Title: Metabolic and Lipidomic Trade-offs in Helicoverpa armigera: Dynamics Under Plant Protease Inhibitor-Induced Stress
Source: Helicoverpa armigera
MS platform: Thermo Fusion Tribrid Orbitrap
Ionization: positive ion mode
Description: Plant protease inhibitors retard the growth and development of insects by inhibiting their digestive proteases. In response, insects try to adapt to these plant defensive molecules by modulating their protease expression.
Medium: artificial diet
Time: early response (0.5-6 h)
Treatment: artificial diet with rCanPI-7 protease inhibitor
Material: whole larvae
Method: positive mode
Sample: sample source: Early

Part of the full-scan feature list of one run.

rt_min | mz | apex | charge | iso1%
4.14 | 379.235 | 4.9e4 | - | -
4.18 | 576.328 | 4.7e5 | 1 | 38
4.18 | 575.308 | 1.6e5 | 1 | 34
4.18 | 397.198 | 1.1e5 | 1 | 28
4.18 | 411.177 | 7.1e4 | 1 | 27
4.18 | 307.115 | 5.9e4 | - | -
4.18 | 553.253 | 5.4e4 | 1 | 38
4.18 | 686.376 | 4.0e4 | - | -
4.21 | 570.454 | 2.0e5 | - | -
4.21 | 309.201 | 8.4e4 | 1 | 19
4.24 | 295.261 | 6.6e4 | - | -
4.24 | 349.212 | 6.3e4 | - | -
4.24 | 392.311 | 6.0e4 | - | -
4.24 | 384.191 | 5.8e4 | - | -
4.24 | 561.330 | 4.5e4 | - | -
4.27 | 374.300 | 3.6e5 | 1 | 25
4.27 | 526.428 | 2.3e5 | 1 | 30
4.27 | 536.367 | 1.5e5 | 1 | 34
4.27 | 468.306 | 6.1e4 | 1 | 40
4.30 | 446.417 | 5.7e4 | 1 | 26
4.30 | 532.309 | 4.9e4 | - | -
4.33 | 352.319 | 7.0e5 | 1 | 24
4.33 | 494.321 | 4.1e4 | - | -
4.36 | 355.282 | 3.3e5 | 1 | 21
4.36 | 424.373 | 2.8e5 | 1 | 27
4.36 | 263.235 | 2.5e5 | 1 | 18
4.36 | 482.402 | 2.1e5 | 1 | 32
4.36 | 337.271 | 2.0e5 | 1 | 24
4.36 | 439.234 | 1.9e5 | 1 | 31
4.36 | 507.221 | 1.7e5 | 1 | 27
4.36 | 505.324 | 1.3e5 | - | -
4.36 | 732.542 | 9.8e4 | 1 | 37
4.36 | 464.311 | 8.5e4 | 1 | 33
4.36 | 848.559 | 6.3e4 | - | -
4.36 | 793.509 | 5.4e4 | - | -
4.36 | 734.569 | 5.1e4 | - | -
4.36 | 278.891 | 5.0e4 | - | -
4.36 | 638.459 | 4.6e4 | - | -
4.36 | 533.355 | 4.2e4 | - | -
4.39 | 380.347 | 1.0e6 | 1 | 21
4.39 | 358.352 | 3.7e5 | 1 | 30
4.39 | 358.379 | 3.4e5 | 1 | 21
4.39 | 358.348 | 1.7e5 | 1 | 23
4.39 | 303.266 | 7.3e4 | - | -
4.39 | 417.258 | 7.2e4 | - | -
4.39 | 358.386 | 7.1e4 | - | -
4.39 | 358.345 | 7.0e4 | - | -
4.39 | 321.277 | 6.6e4 | - | -
4.39 | 338.303 | 4.1e4 | - | -
4.42 | 393.237 | 3.2e5 | - | -
4.42 | 731.539 | 9.5e4 | - | -
4.42 | 575.208 | 6.6e4 | 1 | 28
4.42 | 483.341 | 6.3e4 | - | -
4.42 | 555.268 | 4.0e4 | - | -
4.45 | 408.290 | 4.1e5 | 1 | 26
4.45 | 438.376 | 1.9e5 | 1 | 21
4.45 | 495.341 | 1.1e5 | 1 | 25
4.45 | 344.314 | 1.1e5 | 1 | 23
4.45 | 359.355 | 9.6e4 | - | -
4.45 | 437.338 | 8.5e4 | 1 | 27
4.45 | 455.349 | 5.9e4 | 1 | 44
4.45 | 401.338 | 4.9e4 | 1 | 41
4.45 | 490.386 | 4.8e4 | - | -
4.45 | 356.363 | 4.6e4 | - | -
4.45 | 383.328 | 4.4e4 | - | -
4.45 | 692.446 | 4.2e4 | 1 | 42
4.48 | 623.345 | 1.2e5 | 1 | 37
4.48 | 366.295 | 7.9e4 | 1 | 35
4.48 | 414.392 | 5.6e4 | - | -
4.51 | 498.412 | 6.0e4 | 1 | 47
4.51 | 430.272 | 5.5e4 | - | -
4.57 | 746.479 | 1.0e5 | 1 | 43
4.57 | 394.350 | 9.3e4 | 1 | 20
4.57 | 394.241 | 8.0e4 | - | -
4.59 | 372.308 | 6.2e4 | - | -
4.59 | 377.324 | 5.0e4 | - | -
4.65 | 481.362 | 2.8e5 | 1 | 37
4.65 | 423.359 | 1.2e5 | - | -
4.65 | 751.435 | 9.8e4 | 1 | 49
4.65 | 445.251 | 8.5e4 | 1 | 29
4.68 | 293.245 | 1.1e6 | 1 | 20
4.68 | 333.238 | 8.7e5 | 1 | 21
4.68 | 830.549 | 6.2e5 | 1 | 51
4.68 | 846.544 | 2.8e5 | 1 | 50
4.68 | 427.300 | 2.4e5 | 1 | 25
4.68 | 834.521 | 2.2e5 | - | -
4.68 | 328.282 | 2.0e5 | 1 | 23
4.68 | 356.314 | 1.9e5 | 1 | 23
4.68 | 425.296 | 1.7e5 | 1 | 26
4.68 | 261.219 | 1.6e5 | 1 | 19
4.68 | 852.531 | 1.4e5 | 1 | 51
4.68 | 349.212 | 1.3e5 | 1 | 22
4.68 | 287.220 | 1.1e5 | 1 | 20
4.68 | 868.526 | 5.6e4 | 1 | 50
4.68 | 312.360 | 5.1e4 | - | -
4.68 | 441.369 | 4.3e4 | - | -
4.71 | 836.537 | 2.2e5 | 1 | 54
4.71 | 328.355 | 2.0e5 | 1 | 19
4.71 | 850.516 | 7.0e4 | - | -
4.71 | 306.277 | 4.8e4 | - | -
4.74 | 300.288 | 5.7e5 | 1 | 19
4.74 | 322.269 | 7.6e4 | - | -
4.74 | 796.544 | 6.5e4 | 1 | 51
4.74 | 350.324 | 4.3e4 | - | -
4.77 | 370.402 | 7.5e5 | 1 | 23
4.77 | 355.366 | 1.9e5 | 1 | 27
4.77 | 829.537 | 1.8e5 | - | -
4.77 | 315.262 | 1.1e5 | - | -
4.77 | 594.360 | 9.2e4 | 1 | 29
4.77 | 369.381 | 6.4e4 | 1 | 37
4.77 | 677.398 | 6.0e4 | 1 | 31
4.77 | 337.244 | 4.8e4 | - | -
4.80 | 360.308 | 1.0e6 | 1 | 25
4.80 | 353.206 | 8.1e5 | 1 | 19
4.80 | 332.277 | 6.0e5 | 1 | 19
4.80 | 301.235 | 5.0e5 | 1 | 19
4.80 | 810.523 | 4.6e5 | 1 | 56
4.80 | 241.178 | 3.5e5 | 1 | 17
4.80 | 346.293 | 1.2e5 | 1 | 18
4.80 | 527.376 | 7.5e4 | - | -
4.80 | 377.347 | 5.3e4 | - | -
4.83 | 651.477 | 2.3e5 | 1 | 47
4.83 | 359.288 | 1.6e5 | 1 | 21
4.83 | 524.391 | 5.4e4 | - | -
4.83 | 312.163 | 4.1e4 | - | -
4.86 | 342.371 | 4.7e4 | - | -
4.89 | 973.527 | 3.6e5 | 1 | 51
4.89 | 430.386 | 8.5e4 | 1 | 30
4.92 | 695.388 | 8.7e5 | 1 | 40
4.92 | 681.338 | 5.5e5 | 1 | 35
4.92 | 968.572 | 1.4e5 | 1 | 49
4.95 | 682.359 | 1.0e6 | 1 | 37
4.95 | 675.257 | 2.4e5 | 1 | 40
4.95 | 701.469 | 1.6e5 | 1 | 31
4.95 | 668.343 | 1.2e5 | 1 | 41
4.95 | 721.532 | 7.9e4 | 1 | 41
4.95 | 654.295 | 6.5e4 | - | -
4.95 | 692.411 | 4.9e4 | - | -
4.98 | 812.539 | 1.1e6 | 1 | 51
4.98 | 836.536 | 5.4e5 | 1 | 44
4.98 | 834.521 | 3.8e5 | 1 | 49
4.98 | 727.270 | 3.7e5 | 1 | 36
4.98 | 747.401 | 2.0e5 | 1 | 46
4.98 | 852.531 | 2.0e5 | 1 | 48
4.98 | 702.490 | 1.8e5 | 1 | 47
4.98 | 450.352 | 1.3e5 | 1 | 38
4.98 | 542.318 | 1.1e5 | 1 | 27
4.98 | 657.432 | 1.1e5 | 1 | 36
4.98 | 770.492 | 7.5e4 | 1 | 42
4.98 | 428.386 | 7.1e4 | - | -
4.98 | 427.386 | 7.0e4 | - | -
4.98 | 428.353 | 5.9e4 | - | -
4.98 | 795.258 | 5.8e4 | 1 | 39
4.98 | 1063.594 | 5.3e4 | 1 | 59
4.98 | 700.310 | 5.0e4 | - | -
4.98 | 476.370 | 4.3e4 | - | -
4.98 | 904.523 | 4.2e4 | - | -
5.01 | 413.334 | 1.7e5 | 1 | 25
5.01 | 794.528 | 9.1e4 | 1 | 61
5.01 | 445.251 | 7.5e4 | - | -
5.01 | 743.514 | 6.3e4 | - | -
5.01 | 435.316 | 5.5e4 | - | -
5.04 | 422.345 | 5.3e5 | 1 | 21
5.04 | 443.274 | 4.7e5 | 1 | 23
5.04 | 631.451 | 3.7e5 | 1 | 41
5.04 | 828.533 | 3.5e5 | - | -
5.04 | 572.365 | 3.5e5 | 1 | 28
5.04 | 288.920 | 3.0e5 | - | -
5.04 | 405.318 | 2.8e5 | 1 | 21
5.04 | 495.287 | 2.1e5 | 1 | 23
5.04 | 653.433 | 1.4e5 | 1 | 37
5.04 | 256.262 | 1.3e5 | - | -
5.04 | 544.334 | 1.0e5 | 1 | 38
5.04 | 647.446 | 9.9e4 | 1 | 43
5.04 | 380.313 | 9.1e4 | - | -
5.04 | 642.490 | 8.8e4 | 1 | 45
5.04 | 424.894 | 8.2e4 | - | -
5.04 | 270.314 | 7.2e4 | - | -
5.04 | 656.469 | 6.4e4 | - | -
5.04 | 450.376 | 6.1e4 | - | -
5.04 | 868.526 | 5.4e4 | 1 | 48
5.04 | 669.427 | 5.3e4 | - | -
5.04 | 834.609 | 5.1e4 | 1 | 47
5.04 | 772.508 | 4.7e4 | 1 | 60
5.04 | 412.293 | 4.3e4 | - | -
5.04 | 719.516 | 4.2e4 | - | -
5.04 | 703.521 | 4.1e4 | - | -
5.07 | 550.383 | 9.9e5 | 1 | 31
5.07 | 832.505 | 1.1e5 | 1 | 53
5.07 | 650.435 | 1.1e5 | 1 | 41
5.07 | 850.515 | 8.8e4 | 1 | 58
5.07 | 509.276 | 8.7e4 | 1 | 31
5.07 | 492.881 | 6.7e4 | - | -
5.07 | 428.388 | 6.6e4 | - | -
5.07 | 390.311 | 6.1e4 | - | -
5.07 | 356.907 | 5.4e4 | - | -
5.07 | 651.417 | 5.3e4 | - | -
5.07 | 627.419 | 4.8e4 | - | -
5.14 | 326.303 | 6.5e5 | 1 | 22
5.14 | 395.433 | 1.9e5 | 1 | 28
